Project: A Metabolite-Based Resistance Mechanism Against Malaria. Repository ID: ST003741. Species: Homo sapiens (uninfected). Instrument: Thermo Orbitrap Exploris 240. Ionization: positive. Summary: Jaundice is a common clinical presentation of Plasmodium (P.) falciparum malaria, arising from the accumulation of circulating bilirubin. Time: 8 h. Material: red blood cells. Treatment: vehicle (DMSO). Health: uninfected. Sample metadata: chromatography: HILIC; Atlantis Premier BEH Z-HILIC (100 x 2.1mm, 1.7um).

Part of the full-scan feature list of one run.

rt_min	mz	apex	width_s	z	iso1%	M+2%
13.17	188.9573	1.6e5	25	-	-	-
13.17	332.8842	9.5e4	16	-	-	-
13.18	249.0713	1.6e5	7	-	-	-
13.18	392.8814	1.1e5	15	-	-	-
13.18	293.9069	7.6e4	27	-	-	-
13.18	528.8377	6.7e4	13	-	-	-
13.18	482.3382	5.6e4	24	-	-	-
13.20	430.8610	2.1e5	16	-	-	-
13.20	294.9046	1.2e5	16	-	-	-
13.20	334.9333	4.3e4	17	-	-	-
13.20	448.8337	4.2e4	15	-	-	-
13.21	391.8836	6.7e4	16	-	-	-
13.21	452.8429	6.7e4	14	-	-	-
13.21	278.8803	5.5e4	12	-	-	-
13.21	147.9308	4.8e4	25	-	-	-
13.23	335.9312	1.5e5	16	-	-	-
13.23	308.0637	1.4e5	6	-	-	-
13.23	373.9108	1.0e5	17	-	-	-
13.23	262.9065	5.5e4	14	-	-	-
13.23	142.9478	4.9e4	18	-	-	-
13.23	453.0539	4.7e4	7	-	-	-
13.23	248.0873	4.7e4	6	-	-	-
13.24	218.9839	9.8e4	49	-	-	-
13.27	414.8633	1.1e5	13	-	-	-
13.35	399.9834	6.8e4	8	-	-	-
13.35	114.0547	5.6e4	271	-	-	-
13.37	89.0973	2.5e5	8	-	-	-
13.37	169.0945	1.3e5	8	-	-	-
13.37	779.6083	7.2e4	8	-	-	-
13.37	210.1122	5.2e4	80	-	-	-
13.38	130.0860	4.7e5	6	1	7	-
13.38	136.1062	1.3e5	6	-	-	-
13.38	152.1293	6.2e4	6	-	-	-
13.38	175.1149	5.2e4	8	-	-	-
13.40	857.1676	5.3e4	5	-	-	-
13.40	478.9895	4.5e4	9	-	-	-
13.41	387.0297	4.5e4	9	-	-	-
13.46	118.0860	4.8e5	225	-	-	-
13.48	194.1172	4.8e5	68	-	-	-
13.51	425.1960	2.5e5	10	1	18	-
13.51	205.1180	1.4e5	6	-	-	-
13.51	273.0367	5.8e4	19	-	-	-
13.52	262.1394	1.1e5	10	-	-	-
13.52	241.0308	9.7e4	7	-	-	-
13.52	249.0450	8.0e4	7	-	-	-
13.52	305.1088	5.1e4	7	-	-	-
13.54	273.2533	5.5e4	28	-	-	-
13.55	375.3212	2.1e5	27	1	22	-
13.55	349.2076	1.1e5	7	-	-	-
13.55	262.9065	6.0e4	16	-	-	-
13.55	708.5104	5.1e4	16	1	48	-
13.57	489.1139	1.4e5	7	1	16	-
13.57	261.0367	5.5e4	18	-	-	-
13.58	233.1856	5.8e4	23	-	-	-
13.60	337.1713	1.6e5	15	1	14	-
13.61	243.0261	5.6e4	21	-	-	-
13.63	797.0529	4.7e4	10	-	-	-
13.66	184.9852	3.3e5	37	-	-	-
13.67	374.3008	1.2e5	8	1	19	-
13.67	385.9679	5.0e4	6	-	-	-
13.67	272.2329	4.9e4	6	-	-	-
13.69	351.2055	4.6e5	5	1	15	-
13.69	72.0807	4.0e5	15	-	-	-
13.69	103.1228	7.8e4	43	-	-	-
13.70	373.0142	1.0e5	12	-	-	-
13.70	189.1595	5.7e4	9	-	-	-
13.70	287.9912	5.2e4	12	-	-	-
13.70	232.1653	4.9e4	6	-	-	-
13.70	759.4514	4.6e4	13	-	-	-
13.70	286.9933	4.5e4	12	-	-	-
13.70	843.7230	4.5e4	4	-	-	-
13.72	129.1384	3.0e5	7	-	-	-
13.72	133.0999	1.2e5	6	-	-	-
13.72	385.1452	8.2e4	7	-	-	-
13.72	155.0789	7.1e4	9	-	-	-
13.72	235.0220	5.3e4	9	-	-	-
13.72	419.0829	4.9e4	6	-	-	-
13.72	218.2223	4.3e4	35	-	-	-
13.74	184.0730	4.4e5	75	1	8	-
13.74	203.2227	2.5e5	5	1	14	-
13.74	133.1003	1.7e5	4	-	-	-
13.74	147.1620	1.5e5	7	-	-	-
13.74	265.1867	1.3e5	6	-	-	-
13.74	483.1219	1.2e5	7	1	18	-
13.74	138.1137	1.2e5	6	-	-	-
13.74	321.1062	1.1e5	6	-	-	-
13.74	857.3678	1.1e5	7	-	-	-
13.74	420.0806	8.8e4	7	-	-	-
13.74	401.1102	8.0e4	7	-	-	-
13.74	322.1040	8.0e4	6	-	-	-
13.74	857.5682	7.9e4	5	-	-	-
13.74	890.8232	6.9e4	13	-	-	-
13.74	133.0921	6.0e4	5	-	-	-
13.74	236.0198	5.9e4	9	-	-	-
13.74	843.6106	5.6e4	6	-	-	-
13.74	442.0623	4.9e4	7	-	-	-
13.74	121.0872	4.5e4	7	-	-	-
13.74	675.8663	4.4e4	18	2	93	-
13.75	112.1119	9.3e4	7	-	-	-
13.75	275.0376	7.8e4	9	-	-	-
13.75	218.1859	7.1e4	7	-	-	-
13.75	177.0607	5.8e4	8	-	-	-
13.75	388.9881	4.9e4	10	-	-	-
13.75	277.1043	4.3e4	16	-	-	-
13.77	146.1611	1.1e5	6	-	-	-
13.77	174.1598	5.6e4	9	-	-	-
13.77	217.0492	5.2e4	7	-	-	-
13.78	779.4257	6.7e4	5	-	-	-
13.80	272.2329	4.4e4	115	-	-	-
13.81	374.3008	1.1e5	152	1	24	-
13.81	551.1580	4.5e4	7	-	-	-
13.84	393.3386	4.3e4	74	-	-	-
13.88	347.1669	1.2e5	6	1	12	-
13.92	505.1527	2.1e5	7	1	23	9
13.95	335.1920	1.6e5	6	1	19	-
14.01	74.0949	6.6e4	16	-	-	-
14.09	608.0879	2.3e5	7	1	18	-
14.11	630.0699	5.6e4	7	-	-	-
14.12	194.1172	3.8e5	7	-	-	-
14.14	843.8890	4.5e4	4	-	-	-
14.15	291.1296	6.1e4	5	-	-	-
14.17	319.1608	2.9e5	6	1	10	-
14.18	462.1938	5.5e4	6	-	-	-
14.26	799.4216	5.0e4	22	-	-	-
14.32	194.1173	3.8e5	12	-	-	-
14.32	797.0535	4.4e4	22	-	-	-
14.35	261.0367	1.0e5	15	-	-	-
14.35	799.5276	4.7e4	5	-	-	-
14.37	194.1173	3.8e5	4	-	-	-
14.37	665.0995	5.4e4	11	-	-	-
14.37	843.8344	4.7e4	10	-	-	-
14.38	462.1938	5.5e4	7	-	-	-
14.43	234.1446	5.7e4	7	-	-	-
14.43	278.0632	4.4e4	20	-	-	-
14.44	194.1172	3.7e5	9	-	-	-
14.47	843.9442	4.7e4	10	-	-	-
14.49	799.6334	5.4e4	8	-	-	-
14.51	671.2002	5.1e4	6	-	-	-
14.51	890.5281	4.4e4	6	-	-	-
14.52	890.5878	7.6e4	17	-	-	-
14.54	799.2113	8.4e4	6	-	-	-
14.54	890.6462	7.8e4	5	-	-	-
14.58	194.1172	3.6e5	4	-	-	-
14.60	843.6676	1.0e5	4	-	-	-
14.61	893.2936	4.3e4	11	-	-	-
14.64	841.6677	4.5e4	9	-	-	-
14.66	714.6418	5.9e4	6	-	-	-
14.67	799.4752	6.9e4	6	-	-	-
14.69	757.1008	4.6e4	6	-	-	-
14.71	759.4521	6.7e4	19	-	-	-
14.74	797.3695	4.9e4	20	-	-	-
14.77	449.0764	1.1e5	7	-	-	-
14.77	453.0835	8.8e4	8	-	-	-
14.78	194.1172	3.7e5	14	-	-	-
14.78	797.4222	4.9e4	9	-	-	-
14.80	840.9990	5.6e4	19	-	-	-
14.80	173.0781	5.1e4	120	-	-	-
14.80	723.3357	4.9e4	12	-	-	-
14.80	796.3666	4.7e4	18	-	-	-
14.82	562.3031	5.2e4	12	-	-	-
14.83	799.3169	1.4e5	17	-	-	-
14.85	797.2642	8.9e4	11	-	-	-
14.86	843.5564	8.0e4	6	-	-	-
14.86	841.6126	5.2e4	20	-	-	-
14.88	212.0427	1.2e5	42	-	-	-
14.88	424.1014	7.2e4	10	-	-	-
14.88	797.3167	5.7e4	8	-	-	-
14.89	759.6018	5.4e4	19	-	-	-
14.89	759.7009	4.7e4	6	-	-	-
14.92	799.6327	6.5e4	9	-	-	-
14.92	759.6510	5.2e4	4	-	-	-
14.94	194.1171	3.5e5	6	-	-	-
14.94	798.5267	4.3e4	10	-	-	-
14.96	890.4693	8.0e4	6	-	-	-
14.96	799.1588	6.6e4	33	-	-	-
14.96	844.0562	4.7e4	8	-	-	-
14.97	893.5889	5.5e4	13	-	-	-
14.97	842.3325	4.7e4	9	-	-	-
14.99	846.8307	4.4e4	14	-	-	-
14.99	798.8947	4.3e4	7	-	-	-
15.02	371.9967	1.3e5	11	-	-	-
15.02	69.0446	8.4e4	483	-	-	-
15.02	759.1502	6.0e4	8	-	-	-
15.02	896.1367	5.8e4	12	-	-	-
15.03	843.3324	5.2e4	11	-	-	-
15.03	779.9728	4.9e4	21	-	-	-
15.03	797.4739	4.5e4	8	-	-	-
15.06	800.1046	4.8e4	9	-	-	-
15.06	842.5001	4.7e4	8	-	-	-
15.08	893.2942	8.5e4	11	-	-	-
15.08	757.0999	6.0e4	6	-	-	-
15.10	370.9989	7.5e4	10	-	-	-
15.14	890.5280	9.7e4	17	-	-	-
15.14	796.8422	6.1e4	8	-	-	-
15.16	842.1103	5.6e4	9	3	88	-
15.16	843.1108	4.9e4	12	-	-	-
15.17	799.0528	7.4e4	6	-	-	-
15.17	844.4422	4.4e4	11	-	-	-
15.19	758.7998	4.8e4	7	-	-	-
15.22	380.9884	6.9e4	11	-	-	-
15.22	721.2863	5.1e4	7	-	-	-
15.23	376.9928	1.6e5	11	-	-	-
15.23	891.0590	1.1e5	9	-	-	-
15.23	378.9896	1.0e5	10	-	-	-
15.23	346.0089	9.2e4	10	-	-	-
15.23	392.9846	4.9e4	9	-	-	-
15.25	405.0088	5.5e5	9	1	10	-
15.25	422.0354	2.3e5	9	-	-	-
15.25	589.0433	1.9e5	10	1	15	-
15.25	567.0613	7.7e4	9	-	-	-
15.25	390.9875	5.5e4	10	-	-	-
15.25	796.3695	5.4e4	13	-	-	-
15.25	611.0252	5.1e4	10	-	-	-
15.25	798.9479	4.7e4	9	-	-	-
15.25	605.0185	4.5e4	7	-	-	-
15.27	375.3212	1.7e5	111	1	30	-
15.27	844.0559	8.7e4	4	-	-	-
15.27	190.9791	7.2e4	34	-	-	-
15.27	273.2533	5.6e4	53	-	-	-
15.27	757.1001	5.1e4	11	-	-	-
15.28	757.1506	7.6e4	6	-	-	-
15.28	723.4305	5.8e4	7	-	-	-
15.28	846.9405	4.9e4	13	-	-	-
15.28	799.7378	4.7e4	13	-	-	-
15.30	842.6645	5.8e4	7	-	-	-
15.30	840.9986	5.5e4	5	-	-	-
15.31	194.1172	3.6e5	20	-	-	-
15.31	759.6021	1.3e5	4	-	-	-
15.31	891.9970	4.5e4	8	-	-	-
15.33	800.0520	4.6e4	9	-	-	-
15.34	799.5272	1.1e5	4	-	-	-
15.34	891.1179	7.7e4	9	-	-	-
15.36	832.5567	6.8e4	7	-	-	-
15.36	842.4446	5.5e4	7	-	-	-
15.36	798.9993	4.4e4	8	-	-	-
15.37	714.8922	6.5e4	18	-	-	-
15.37	846.0594	4.4e4	8	-	-	-
15.41	892.9989	7.1e4	8	-	-	-
15.41	842.1662	5.1e4	6	-	-	-
15.42	723.3358	8.1e4	7	-	-	-
15.42	757.6013	6.0e4	7	-	-	-
15.42	846.8302	5.0e4	8	-	-	-
15.44	759.5018	1.4e5	13	-	-	-
15.44	757.5514	6.5e4	7	-	-	-
15.44	846.8864	5.1e4	13	-	-	-
15.44	780.0639	4.7e4	22	-	-	-
15.45	894.0544	5.7e4	8	-	-	-
15.47	74.0970	1.8e5	6	-	-	-
15.47	798.3689	7.7e4	9	-	-	-
15.48	162.9671	5.5e4	35	-	-	-
15.50	832.4849	7.9e4	6	-	-	-
15.50	893.7038	5.7e4	20	-	-	-
15.50	841.9437	4.5e4	10	-	-	-
15.51	802.1543	7.0e4	4	-	-	-
15.51	891.8216	5.5e4	18	-	-	-
15.51	799.9448	4.3e4	13	-	-	-
15.53	194.1172	3.5e5	12	-	-	-
15.53	844.1114	7.4e4	13	-	-	-
15.53	896.2132	5.9e4	17	-	-	-
15.53	798.7362	5.3e4	6	-	-	-
15.53	798.5268	4.7e4	15	-	-	-
15.54	723.1922	8.9e4	19	-	-	-
15.54	186.9864	5.9e4	32	-	-	-
15.54	840.5537	4.8e4	16	-	-	-
15.54	894.2916	4.5e4	11	-	-	-
15.54	723.1449	4.4e4	20	-	-	-
15.54	840.4457	4.3e4	6	-	-	-
15.56	125.9860	2.7e5	254	-	-	-
15.56	798.6315	6.2e4	19	-	-	-
15.56	723.4304	6.0e4	11	-	-	-
15.56	223.9880	4.9e4	118	-	-	-
15.58	194.1172	3.7e5	6	-	-	-
15.58	144.9566	1.7e5	166	-	-	-
15.58	893.4710	6.8e4	39	1	44	-
15.58	798.4201	6.4e4	16	-	-	-
15.58	891.9991	5.1e4	9	-	-	-
15.58	842.6654	4.7e4	13	-	-	-
15.58	168.1228	4.4e4	174	-	-	-
15.59	844.6084	6.1e4	6	-	-	-
15.59	891.1775	5.8e4	12	-	-	-
15.61	844.2184	7.4e4	10	-	-	-
15.61	896.5998	5.7e4	6	-	-	-
15.62	842.3880	7.3e4	15	3	105	-
15.62	843.2199	5.1e4	10	-	-	-
15.64	68.1290	1.1e5	5	-	-	-
15.64	891.4130	5.5e4	6	-	-	-
15.64	844.3857	5.4e4	5	3	97	-
15.65	723.4785	8.7e4	7	-	-	-
15.65	832.4139	8.4e4	8	-	-	-
15.65	844.8303	5.7e4	12	-	-	-
15.67	800.1046	1.1e5	6	-	-	-
15.67	799.9976	8.5e4	8	-	-	-
15.67	846.9434	7.1e4	11	-	-	-
15.67	896.0604	7.1e4	5	-	-	-
15.67	794.8410	5.4e4	6	-	-	-
15.68	487.2126	1.3e5	6	-	-	-
15.68	842.3319	8.9e4	5	2	99	-
15.68	802.2595	6.9e4	6	-	-	-
15.68	890.4109	6.8e4	9	-	-	-
15.68	657.1223	6.8e4	8	-	-	-
15.70	68.1291	5.4e5	5	-	-	-
15.70	723.2398	1.7e5	11	-	-	-
15.70	890.4698	1.5e5	14	-	-	-
15.70	799.7378	1.2e5	8	-	-	-
15.70	844.7769	7.9e4	21	-	-	-
15.70	756.6499	6.2e4	7	-	-	-
15.70	723.3838	6.0e4	6	-	-	-
15.71	893.1174	1.7e5	23	-	-	-
15.71	802.4193	1.2e5	11	-	-	-
15.71	896.5237	1.1e5	16	-	-	-
15.71	757.0507	8.8e4	6	-	-	-
15.71	894.1723	7.2e4	14	-	-	-
15.71	891.2337	5.5e4	10	-	-	-
15.71	801.2088	5.5e4	9	-	-	-
15.73	890.7649	4.6e5	10	-	-	-
15.73	890.5875	3.2e5	13	-	-	-
15.73	799.5806	2.5e5	6	-	-	-
15.73	843.8341	2.4e5	10	-	-	-
15.73	68.2405	1.8e5	5	-	-	-
15.73	798.4731	1.1e5	3	-	-	-
15.73	796.4732	1.0e5	7	-	-	-
15.73	203.2227	9.5e4	19	-	-	-
15.74	843.6120	3.9e5	14	-	-	-
15.74	799.2116	3.5e5	26	-	-	-
15.74	779.3349	3.2e5	8	-	-	-
15.74	779.8818	3.1e5	10	-	-	-
15.74	841.6119	2.2e5	15	-	-	-
15.74	759.6513	2.0e5	6	-	-	-
15.74	802.3150	1.1e5	6	-	-	-
15.74	841.8332	1.0e5	12	3	127	-
15.74	846.8298	9.7e4	10	-	-	-
15.74	800.4214	9.1e4	6	-	-	-
15.74	892.7616	8.1e4	6	-	-	-
15.74	186.2214	7.5e4	7	-	-	-
15.74	892.3518	7.4e4	17	-	-	-
15.74	798.9472	7.3e4	12	-	-	-
15.74	368.2192	6.7e4	15	-	-	-
15.76	843.7782	4.1e5	5	-	-	-
15.76	184.0730	3.9e5	9	-	-	-
15.76	796.9484	3.6e5	7	-	-	-
15.76	670.0758	3.4e5	16	1	35	-
15.76	146.1649	3.3e5	20	-	-	-
15.76	714.6415	3.0e5	6	-	-	-
15.76	896.2140	1.8e5	8	-	-	-
15.76	844.4993	1.7e5	5	-	-	-
15.76	842.8878	1.5e5	6	-	-	-
15.76	779.2436	1.5e5	11	-	-	-
15.76	893.0580	1.5e5	10	1	63	-
15.76	757.3509	1.5e5	20	-	-	-
15.76	632.1315	1.4e5	10	-	-	-
15.76	891.1760	1.4e5	16	-	-	-
15.76	893.5876	1.3e5	16	-	-	-
15.76	721.3352	1.2e5	8	-	-	-
15.76	832.2710	1.2e5	17	-	-	-
15.76	721.2392	1.2e5	17	-	-	-
15.76	896.4451	1.1e5	10	-	-	-
15.76	210.1096	1.1e5	11	-	-	-
15.76	842.6662	1.0e5	6	3	89	-
15.76	759.1510	1.0e5	8	-	-	-
15.76	769.0593	9.4e4	11	-	-	-
15.76	896.1365	9.3e4	10	-	-	-
15.76	888.1150	8.9e4	6	-	-	-
15.76	895.8229	8.4e4	15	-	-	-
15.76	226.0837	8.1e4	7	-	-	-
15.76	799.7920	8.1e4	9	-	-	-
15.76	840.7754	7.9e4	6	-	-	-
15.76	844.2792	7.8e4	9	-	-	-
15.76	842.0545	6.8e4	13	-	-	-
15.76	832.6304	6.2e4	11	-	-	-
15.76	848.9965	5.3e4	6	-	-	-
15.76	800.6313	5.1e4	19	-	-	-
15.78	857.1676	5.4e5	11	2	128	-
15.78	779.7907	5.2e5	8	-	-	-
15.78	799.3169	4.6e5	16	1	20	-
15.78	857.7692	3.8e5	12	-	-	-
15.78	68.2406	3.6e5	7	-	-	-
15.78	799.4750	3.2e5	28	-	-	-
15.78	759.3513	3.0e5	9	-	-	-
15.78	666.0696	2.2e5	14	1	36	-
15.78	843.9455	2.1e5	8	-	-	-
15.78	857.9700	2.0e5	8	-	-	-
15.78	307.5848	1.9e5	7	-	-	-
15.78	721.2872	1.8e5	7	-	-	-
15.78	892.1752	1.4e5	6	-	-	-
15.78	175.1187	1.4e5	12	-	-	-
15.78	842.7775	1.3e5	11	-	-	-
15.78	846.7178	1.1e5	14	-	-	-
15.78	714.9754	1.1e5	15	-	-	-
15.78	798.7358	1.0e5	4	-	-	-
15.78	840.3301	1.0e5	23	-	-	-
15.78	794.7369	1.0e5	7	-	-	-
15.78	794.7878	9.5e4	8	-	-	-
15.78	287.0804	8.9e4	283	-	-	-
15.78	846.2672	8.4e4	18	2	150	-
15.78	844.2180	7.9e4	11	3	205	-
15.78	153.2909	7.7e4	7	-	-	-
15.78	837.8864	6.9e4	5	-	-	-
15.78	80.0493	5.4e4	412	-	-	-
15.79	890.6470	4.3e5	9	-	-	-
15.79	797.0005	3.9e5	10	-	-	-
